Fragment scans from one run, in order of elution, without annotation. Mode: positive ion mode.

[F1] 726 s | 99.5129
m/z	Relative
79.0000	38
83.9936	11
88.0048	57
88.9993	14
97.0094	100
98.0087	57

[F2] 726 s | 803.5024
m/z	Relative
261.2226	4
287.1368	5
497.3062	4
498.3121	10
520.3011	10
521.3013	14
799.5230	100
800.5280	46
803.5020	15

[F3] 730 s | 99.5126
m/z	Relative
88.0062	38
96.9653	21
97.0095	100
98.0061	16

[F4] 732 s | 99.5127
m/z	Relative
88.0046	18
88.0793	23
90.0048	28
97.0123	100

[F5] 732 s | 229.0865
m/z	Relative
90.9737	5
103.9588	4
117.9547	4
119.9799	7
130.9100	4
145.9546	4
158.0717	5
159.0453	9
160.0457	7
163.9698	8
167.0863	5
171.0896	7
173.0988	5
175.0418	7
181.9786	6
184.8931	11
187.0403	4
189.0515	4
197.0545	5
200.0383	7
201.0575	5
202.8505	3
211.0788	6
213.0591	15
214.0646	9
229.0835	100

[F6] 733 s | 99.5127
m/z	Relative
79.0006	17
88.0055	53
97.0103	100
98.0078	15

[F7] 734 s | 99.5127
m/z	Relative
97.0107	100
98.0027	10

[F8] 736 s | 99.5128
m/z	Relative
78.9981	10
79.9951	14
88.0041	25
88.9943	14
97.0105	100

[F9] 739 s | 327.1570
m/z	Relative
115.9641	14
118.9727	17
158.9652	15
210.8947	13
213.0584	16
215.8976	19
220.8280	14
220.8740	11
222.2253	11
230.8852	23
233.9005	22
238.8786	26
239.0658	17
241.0909	21
245.8807	10
251.9041	22
253.0574	18
253.0855	19
258.8865	11
261.8944	71
263.8904	30
269.1176	10
271.0887	17
271.8506	10
279.9084	38
281.9056	19
282.8765	10
283.8961	28
284.9148	29
285.1007	15
286.9167	17
297.1200	37
298.1146	12
299.9147	13
303.8783	20
327.1617	100

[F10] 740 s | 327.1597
m/z	Relative
83.0834	9
85.1023	8
90.9771	29
116.9719	31
119.9571	9
134.0800	9
158.9617	18
177.1287	13
185.0589	12
195.0828	12
220.8892	19
228.8946	47
231.0354	9
233.8952	22
236.8630	15
239.0478	9
239.0666	12
243.8888	17
253.9167	10
261.8946	50
262.8944	39
263.8756	12
264.8826	11
271.0936	44
279.9022	28
281.9004	11
282.9011	15
284.9129	36
285.0876	11
286.9025	12
287.3112	19
297.0887	9
302.9225	9
308.8974	9
317.6681	14
327.1621	100

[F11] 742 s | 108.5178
m/z	Relative
87.0054	100
88.0064	85
97.0102	64
106.0118	64

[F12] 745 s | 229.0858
m/z	Relative
128.0600	6
132.0779	5
149.1070	2
153.0785	4
163.9636	21
169.0580	4
175.0390	6
177.0501	5
181.9680	5
186.9731	7
187.0441	3
187.0764	8
197.0526	5
211.0765	7
211.1242	6
213.0585	14
214.0610	6
229.0876	100

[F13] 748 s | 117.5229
m/z	Relative
76.9317	80
94.9420	100
112.9563	41
115.0202	77

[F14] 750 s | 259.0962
m/z	Relative
90.9773	8
110.8972	9
119.9559	6
130.0786	6
141.9824	4
146.0355	3
170.0693	7
175.0598	5
189.0534	9
201.0617	7
202.0665	8
202.0867	11
205.0529	5
213.0511	5
217.0467	9
217.0834	5
220.1138	3
220.8814	4
227.0782	4
227.9086	5
228.0398	5
229.0489	11
230.0529	7
230.8658	7
235.8963	9
243.0643	22
243.1439	6
243.1642	7
244.0646	4
251.9056	6
255.9106	5
259.0995	100

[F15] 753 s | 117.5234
m/z	Relative
115.9704	100

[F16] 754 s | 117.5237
m/z	Relative
77.9302	64
94.9416	96
105.0126	93
115.9621	100

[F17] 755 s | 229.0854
m/z	Relative
85.0614	10
90.9740	11
119.0509	11
119.9725	8
120.9633	7
121.9749	5
128.0670	9
129.9720	8
130.9705	12
132.0817	8
138.1021	11
138.9928	7
153.0662	11
163.9606	18
169.0689	13
173.0589	10
173.0941	11
175.0378	27
181.9761	8
184.8845	9
186.9503	5
186.9772	41
213.0485	8
214.0531	11
216.1135	12
229.0881	100

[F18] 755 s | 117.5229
m/z	Relative
92.9509	28
94.9455	100
104.9254	26
112.9373	29
115.9675	29

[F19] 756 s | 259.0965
m/z	Relative
82.0245	6
90.9760	4
161.0601	8
164.0893	7
172.2182	2
189.0574	27
197.9366	5
200.1079	4
202.0932	6
203.0279	4
205.0488	8
210.8840	6
211.0327	4
214.0606	5
215.0341	4
215.0696	8
215.1481	2
217.0487	15
217.1332	5
218.0974	10
226.0670	4
227.0721	11
229.0546	7
231.0951	3
234.2034	3
235.9077	10
240.2251	5
241.2196	4
242.8613	4
244.0806	8
245.0731	4
259.0939	100

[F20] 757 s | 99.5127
m/z	Relative
81.0472	21
85.9419	12
88.0044	61
97.0105	100
98.0029	22

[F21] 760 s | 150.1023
m/z	Relative
149.0585	7
149.0805	18
149.1066	18
150.0664	13
150.1026	100

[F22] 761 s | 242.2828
m/z	Relative
90.9759	7
107.9632	3
110.0575	7
134.9798	8
135.9574	8
141.9529	6
169.0682	8
173.0862	10
190.8794	4
202.8997	5
204.8843	6
215.9917	5
220.8789	6
228.8911	3
238.8680	7
242.2866	100

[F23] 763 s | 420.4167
m/z	Relative
80.9387	5
81.0572	4
82.9475	9
93.0683	4
95.0794	5
100.0773	4
107.9672	5
112.0771	4
141.1287	4
183.0412	5
184.8876	3
195.1157	4
199.1177	5
218.9213	4
224.8841	4
227.9583	4
238.1048	4
239.9517	4
243.1825	5
251.0447	4
279.1062	5
285.8295	6
299.2954	4
315.1209	4
316.3366	4
320.3331	7
323.3589	4
335.3552	5
352.8164	5
353.8068	5
362.3810	6
364.3483	10
373.9856	5
389.0982	5
404.1154	4
420.4217	100

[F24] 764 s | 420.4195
m/z	Relative
82.9446	17
107.0731	10
112.0810	12
135.1199	8
166.9491	10
168.1443	10
181.0567	4
184.8927	9
185.8895	7
186.9295	6
194.1074	10
220.8605	6
226.9531	7
234.8914	11
255.0489	11
255.1392	7
268.2712	8
271.2344	10
276.9888	10
287.7899	6
306.3180	9
330.8463	13
348.3626	7
352.3547	12
360.9851	7
362.3801	7
394.8619	8
403.1352	4
404.9454	6
418.3908	6
418.8452	5
420.4231	100

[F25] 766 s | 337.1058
m/z	Relative
107.9673	7
120.8705	6
177.1586	9
181.0815	6
190.8985	7
216.0950	7
225.0928	6
249.2150	7
268.8687	9
276.0638	6
277.2087	6
280.0667	7
306.1033	4
308.8984	4
310.2229	9
321.2447	7
335.2374	8
337.1048	100

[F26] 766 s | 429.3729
m/z	Relative
81.0719	5
90.9764	4
107.0888	6
111.1124	7
118.9752	5
135.0818	9
135.9714	4
138.1365	4
141.1620	4
147.1147	5
151.0757	4
163.1118	13
164.1171	4
165.0920	35
177.0893	16
177.8817	4
179.1075	5
186.0958	6
190.9063	5
191.1089	11
205.1238	9
205.8777	8
219.1387	8
219.2067	5
239.2413	7
242.8510	4
245.1611	5
247.1739	4
248.1676	4
317.2454	4
377.1316	6
387.7415	6
396.7348	4
414.3292	4
427.3358	6
429.3773	100

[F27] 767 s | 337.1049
m/z	Relative
99.1163	5
199.2000	3
200.8614	3
215.0947	3
239.1743	2
293.9056	3
296.2984	2
303.1274	3
303.2982	2
308.8877	4
315.8708	4
320.2586	3
321.3160	3
329.9632	4
332.9112	2
337.1057	100

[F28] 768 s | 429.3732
m/z	Relative
90.9667	8
139.0757	7
149.0976	8
160.0334	8
162.0166	7
163.1087	9
165.0884	61
166.0901	10
171.0305	6
175.1162	6
176.0832	6
178.1263	6
179.1127	8
184.8625	7
184.8960	8
185.0947	9
186.1127	10
190.9072	19
201.1318	12
205.1239	7
206.1218	9
221.1885	8
247.8699	8
289.2167	11
298.1461	11
317.2548	10
338.3337	7
339.9001	10
386.1598	7
404.9926	10
417.2580	11
427.3001	24
427.3423	8
427.4107	10
427.4529	6
429.3690	100

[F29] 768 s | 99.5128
m/z	Relative
88.0077	34
97.0104	100
98.0072	25

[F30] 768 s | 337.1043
m/z	Relative
80.0503	7
112.0412	5
121.0883	12
167.1439	10
167.8992	10
167.9212	7
173.0224	4
176.0706	8
179.1816	8
181.1428	7
193.9614	7
208.9182	8
225.0498	5
229.0916	6
254.8692	10
301.1982	6
312.8057	4
321.3059	8
323.1125	9
335.2137	7
337.1064	100

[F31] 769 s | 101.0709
m/z	Relative
98.0061	7
101.0714	100

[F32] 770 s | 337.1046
m/z	Relative
91.0007	2
107.9646	3
125.9383	4
156.1361	3
190.9009	5
201.1420	4
202.0381	5
222.1021	4
242.8428	4
258.9291	5
268.8516	2
277.1810	4
296.1402	3
296.2955	6
308.9161	5
321.3195	2
326.8977	3
335.0193	4
337.1035	100

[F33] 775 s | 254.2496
m/z	Relative
119.9577	8
135.0912	14
169.0620	7
173.1084	9
178.1572	10
182.1561	8
195.1343	7
200.1017	6
212.2166	11
212.2414	36
215.8824	9
236.2360	9
254.2485	100

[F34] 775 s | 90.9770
m/z	Relative
88.1015	41
88.4263	100

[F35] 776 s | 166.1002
m/z	Relative
107.0673	8
120.9729	5
124.0881	23
125.0803	24
126.1013	7
133.0748	5
133.9731	4
150.0708	6
150.1100	9
158.0104	11
166.1027	100

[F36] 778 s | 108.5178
m/z	Relative
77.3834	38
98.0095	22
108.5207	100

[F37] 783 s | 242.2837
m/z	Relative
85.1021	6
126.0638	6
142.9800	4
159.0628	8
161.9668	7
173.0530	11
173.0895	8
197.9857	9
199.2260	17
200.0682	7
202.9999	5
210.8770	9
213.2501	6
218.8858	4
226.1905	8
238.8821	11
242.2861	100

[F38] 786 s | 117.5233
m/z	Relative
76.9311	89
94.9430	100

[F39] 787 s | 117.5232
m/z	Relative
94.9420	100
102.9587	47

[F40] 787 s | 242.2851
m/z	Relative
90.9755	60
91.0565	52
108.0433	60
135.9948	60
162.8946	45
178.9451	57
178.9583	55
182.8878	60
184.0575	57
189.0543	100
200.0726	45
201.0546	50
202.0597	52
210.8800	50
213.0912	57
225.0715	68
233.9018	70
240.2221	55
240.2493	70

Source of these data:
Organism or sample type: Citrus sinensis
Mass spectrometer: maXis 4G
Preparation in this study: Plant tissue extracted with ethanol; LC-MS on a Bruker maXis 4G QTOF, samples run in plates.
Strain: Valencia
Hlb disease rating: 4
Material: Leaf
Genotype: rootstock: Swingle
Health: Sick
Project: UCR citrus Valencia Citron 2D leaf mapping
